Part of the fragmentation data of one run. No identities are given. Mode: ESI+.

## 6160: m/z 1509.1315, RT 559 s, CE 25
86.0968:3 184.0728:100 185.0765:6 732.5523:8 733.5555:8 776.5780:4 777.5811:4 1509.1273:4

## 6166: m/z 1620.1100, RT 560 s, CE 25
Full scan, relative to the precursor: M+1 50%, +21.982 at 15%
86.0968:2 184.0728:100 185.0765:6 732.5524:13 733.5558:11

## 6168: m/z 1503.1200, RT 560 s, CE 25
86.0968:4 184.0728:100 185.0765:7 732.5524:6 733.5554:6 770.5692:6 771.5727:6 1503.1150:4

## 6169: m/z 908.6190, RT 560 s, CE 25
81.0702:3 83.0859:3 95.0858:5 97.1015:3 109.1013:3 121.1012:3 135.1163:3 184.0729:19 247.2412:2 265.2519:8 283.0182:11 339.2883:6 603.5332:100 649.5155:3

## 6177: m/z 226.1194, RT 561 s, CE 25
86.0968:7 124.9998:5 184.0729:100 226.1200:53

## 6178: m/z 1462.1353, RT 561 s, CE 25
86.0968:3 184.0729:100 185.0765:7 729.5895:2 730.5958:3 732.5526:5 733.5562:4 1462.1331:2

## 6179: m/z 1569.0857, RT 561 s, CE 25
86.0968:3 184.0729:100 185.0765:8 732.5524:12 733.5558:10

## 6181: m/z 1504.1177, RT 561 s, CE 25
86.0968:4 184.0729:100 185.0764:12 186.0774:2 732.5529:5 733.5554:6 734.5596:3 770.5709:3 771.5724:6 772.5778:3 1504.1188:4

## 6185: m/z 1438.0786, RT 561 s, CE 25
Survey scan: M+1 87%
86.0968:3 184.0728:100 706.5368:12 732.5524:13 1438.0829:5

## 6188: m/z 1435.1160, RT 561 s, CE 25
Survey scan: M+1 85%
86.0968:3 184.0728:100 703.5714:5 732.5525:9 1435.1136:2

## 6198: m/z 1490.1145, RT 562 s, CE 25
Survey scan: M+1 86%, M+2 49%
86.0968:4 184.0728:100 732.5527:11 758.5679:11 1490.1129:3

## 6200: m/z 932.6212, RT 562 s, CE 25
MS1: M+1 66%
81.0703:4 85.1015:3 91.0545:3 95.0858:5 97.1015:2 105.0701:2 109.1013:3 119.0855:4 133.1011:3 203.1791:6 267.2679:2 269.2261:3 341.3043:50 627.5330:100

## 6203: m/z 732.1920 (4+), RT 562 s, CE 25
184.0729:100

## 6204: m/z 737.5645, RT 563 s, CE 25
86.0968:6 87.1000:3 184.0729:100 185.0764:57 186.0774:78 187.0808:28 188.0822:9 552.5048:6 737.5677:12

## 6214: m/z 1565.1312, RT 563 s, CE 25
86.0967:4 184.0728:100 185.0764:6 732.5524:3 733.5558:2 782.5673:7 783.5706:7 832.5830:2 833.5862:3 1565.1328:3

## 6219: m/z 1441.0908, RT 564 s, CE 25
86.0968:3 184.0729:100 185.0765:19 186.0775:8 706.5392:3 707.5406:5 708.5430:6 733.5543:5 734.5598:6 735.5646:2 1441.0908:6

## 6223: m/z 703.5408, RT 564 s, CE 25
86.0967:3 184.0728:100

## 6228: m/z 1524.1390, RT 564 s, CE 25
86.0967:4 184.0728:100 185.0763:3 732.5522:6 792.5878:11 1524.1322:3

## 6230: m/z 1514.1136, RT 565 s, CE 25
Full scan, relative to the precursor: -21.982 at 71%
86.0968:4 184.0728:100 198.0885:2 732.5523:12 782.5674:12 1514.1125:3

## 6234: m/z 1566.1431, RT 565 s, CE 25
86.0968:4 184.0728:100 185.0764:7 758.5681:5 782.5676:3 783.5711:6 784.5745:3 808.5834:4 1566.1395:3

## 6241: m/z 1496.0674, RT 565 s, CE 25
86.0968:3 184.0728:100 732.5522:25

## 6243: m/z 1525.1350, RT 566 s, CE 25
86.0968:4 184.0728:100 185.0764:8 577.5175:2 732.5524:3 733.5559:3 759.5716:2 792.5881:4 793.5916:5 1525.1372:2

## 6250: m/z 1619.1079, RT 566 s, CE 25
86.0968:3 184.0728:100 185.0764:2 732.5521:21

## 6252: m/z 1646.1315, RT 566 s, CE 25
86.0968:2 184.0729:100 185.0765:6 758.5672:11 759.5710:9

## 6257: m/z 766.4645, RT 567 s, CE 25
81.0702:3 86.0967:3 95.0858:3 184.0728:100 623.5007:3 624.5054:5 625.5088:43 766.4559:25

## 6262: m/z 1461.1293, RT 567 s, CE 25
86.0968:3 184.0728:100 703.5694:3 732.5522:2 758.5675:6 1461.1250:2

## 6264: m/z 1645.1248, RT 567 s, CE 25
86.0967:3 184.0728:100 732.5533:2 758.5668:17

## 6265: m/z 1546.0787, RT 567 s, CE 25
86.0967:4 184.0728:100 185.0764:4 186.0773:2 781.5537:2 782.5665:20

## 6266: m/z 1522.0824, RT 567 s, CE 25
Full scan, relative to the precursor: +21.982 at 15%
86.0968:3 184.0728:100 732.5527:5 758.5676:17

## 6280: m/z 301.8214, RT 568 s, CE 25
90.9121:44 112.9861:38 118.1087:38 123.1177:43 189.1613:43 194.9137:40 203.1262:52 217.9894:44 267.1937:100 284.2942:55

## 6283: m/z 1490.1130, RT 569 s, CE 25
86.0968:3 184.0728:100 732.5524:10 758.5677:10 1490.1133:3

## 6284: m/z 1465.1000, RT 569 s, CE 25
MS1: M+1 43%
86.0968:3 184.0728:100 185.0764:7 732.5524:12 733.5557:12 1465.1007:4

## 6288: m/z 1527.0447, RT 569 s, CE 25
86.0968:14 104.1073:3 184.0730:100 185.0766:13 186.0775:4 198.0887:12 476.3131:13 478.3281:4 504.3443:7 526.3290:3 577.5201:4 578.5222:5 623.5024:46 624.5056:43

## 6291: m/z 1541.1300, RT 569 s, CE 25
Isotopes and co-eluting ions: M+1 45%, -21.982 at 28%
86.0968:4 184.0728:100 185.0764:6 732.5524:3 733.5558:2 758.5677:3 759.5714:3 782.5673:3 783.5706:3 808.5832:3 809.5862:3 1541.1304:3

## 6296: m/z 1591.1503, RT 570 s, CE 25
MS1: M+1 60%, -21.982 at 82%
86.0968:4 184.0728:100 185.0765:6 198.0885:2 782.5676:5 783.5710:5 808.5836:5 809.5865:5 1591.1477:3

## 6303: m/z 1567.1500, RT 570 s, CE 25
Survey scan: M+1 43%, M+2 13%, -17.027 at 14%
86.0968:4 184.0728:100 185.0765:7 758.5681:6 759.5715:5 808.5838:6 809.5867:6 1567.1481:3

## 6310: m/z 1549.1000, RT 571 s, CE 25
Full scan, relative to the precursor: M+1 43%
86.0968:3 184.0728:100 185.0764:6 758.5674:10 759.5710:10 790.5731:4 791.5760:4

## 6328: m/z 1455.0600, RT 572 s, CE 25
86.0968:3 184.0728:100 185.0764:9 732.5524:12 733.5556:12

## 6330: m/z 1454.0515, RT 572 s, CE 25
86.0968:2 184.0728:100 185.0765:6 721.5562:3 732.5523:18 733.5553:3

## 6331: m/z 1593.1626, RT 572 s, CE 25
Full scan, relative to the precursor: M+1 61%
86.0967:4 184.0727:100 185.0763:7 758.5673:6 759.5708:5 834.5986:5 835.6019:6 1593.1621:3

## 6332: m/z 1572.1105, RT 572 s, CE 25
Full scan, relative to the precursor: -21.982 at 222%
86.0968:5 146.9814:2 184.0729:100 185.0763:2 780.5495:2 781.5535:3 782.5658:13 790.5726:8

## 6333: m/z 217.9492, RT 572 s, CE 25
112.0475:29 137.0955:27 141.0548:15 155.0690:31 156.0732:100 159.0645:40 173.0807:21 174.0842:97 183.0644:15 183.1020:22 200.1009:20 201.0759:30 201.1124:93

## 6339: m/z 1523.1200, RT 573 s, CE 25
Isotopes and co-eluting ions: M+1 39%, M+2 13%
86.0968:3 184.0728:100 185.0764:7 732.5527:7 733.5558:6 790.5728:5 791.5761:6 1523.1219:2

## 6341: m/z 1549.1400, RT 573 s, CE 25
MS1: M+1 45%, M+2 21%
86.0968:4 184.0728:100 185.0765:6 758.5678:7 759.5714:6 790.5729:5 791.5764:6 1549.1379:2

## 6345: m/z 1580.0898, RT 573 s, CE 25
86.0968:4 184.0728:100 649.5173:16 790.5720:20

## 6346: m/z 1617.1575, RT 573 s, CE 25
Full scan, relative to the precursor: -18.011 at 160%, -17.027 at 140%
86.0967:4 184.0728:100 185.0764:6 808.5829:10 809.5859:10 1617.1637:2

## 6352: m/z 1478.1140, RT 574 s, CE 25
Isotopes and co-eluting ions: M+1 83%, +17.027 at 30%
86.0968:3 184.0728:100 720.5522:12 758.5673:13 1478.1122:5

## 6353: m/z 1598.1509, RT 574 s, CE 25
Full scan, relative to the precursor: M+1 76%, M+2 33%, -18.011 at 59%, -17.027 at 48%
86.0968:4 184.0728:100 790.5724:10 808.5831:12

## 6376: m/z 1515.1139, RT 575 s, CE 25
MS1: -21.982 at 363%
86.0968:4 184.0728:100 185.0764:4 198.0885:2 732.5524:2 758.5674:10 782.5659:2 783.5700:2

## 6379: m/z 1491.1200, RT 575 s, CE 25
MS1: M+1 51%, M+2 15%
86.0968:3 184.0727:100 185.0764:7 732.5525:7 733.5558:6 758.5677:6 759.5712:7 1491.1163:4

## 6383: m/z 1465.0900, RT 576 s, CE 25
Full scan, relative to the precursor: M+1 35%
86.0968:3 184.0728:100 185.0764:9 732.5524:9 733.5558:9 1465.1090:4

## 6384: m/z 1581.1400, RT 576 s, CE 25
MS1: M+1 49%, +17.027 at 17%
86.0968:4 184.0727:100 185.0764:6 790.5726:10 791.5760:10

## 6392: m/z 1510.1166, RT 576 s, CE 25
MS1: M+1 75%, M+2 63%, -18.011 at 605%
86.0968:4 184.0728:100 198.0885:2 720.5522:10 790.5725:10 1510.1198:3

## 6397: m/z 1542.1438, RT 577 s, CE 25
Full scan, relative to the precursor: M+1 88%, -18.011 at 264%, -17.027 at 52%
86.0968:4 184.0728:100 185.0764:4 198.0885:2 758.5676:8 784.5826:8 1542.1407:3

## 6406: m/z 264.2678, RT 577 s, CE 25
82.0656:1 264.2678:100

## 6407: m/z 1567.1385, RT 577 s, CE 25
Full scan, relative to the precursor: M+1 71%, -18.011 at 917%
86.0968:4 184.0728:100 185.0764:6 198.0886:2 758.5676:5 759.5713:5 808.5834:5 809.5867:5 1567.1481:3

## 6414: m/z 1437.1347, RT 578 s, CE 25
86.0968:3 184.0728:100 705.5889:6 732.5522:11 1437.1310:3

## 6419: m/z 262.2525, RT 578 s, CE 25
82.0654:1 262.2522:100

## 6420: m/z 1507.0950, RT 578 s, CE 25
86.0967:4 184.0728:100 185.0764:10 186.0773:3 758.5672:7 759.5706:6

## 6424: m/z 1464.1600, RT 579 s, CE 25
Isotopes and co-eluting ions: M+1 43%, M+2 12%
86.0968:3 184.0728:100 185.0764:6 705.5886:3 706.5952:2 732.5527:3 758.5677:5 759.5714:5 1464.1421:2

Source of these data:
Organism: Homo sapiens
MS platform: ABI Sciex 6600 TripleTOF
Study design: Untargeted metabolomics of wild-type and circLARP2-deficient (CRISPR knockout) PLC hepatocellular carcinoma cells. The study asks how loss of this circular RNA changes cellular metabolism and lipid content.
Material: Cultured cells
Strain: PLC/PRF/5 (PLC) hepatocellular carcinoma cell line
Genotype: wild type
Sample: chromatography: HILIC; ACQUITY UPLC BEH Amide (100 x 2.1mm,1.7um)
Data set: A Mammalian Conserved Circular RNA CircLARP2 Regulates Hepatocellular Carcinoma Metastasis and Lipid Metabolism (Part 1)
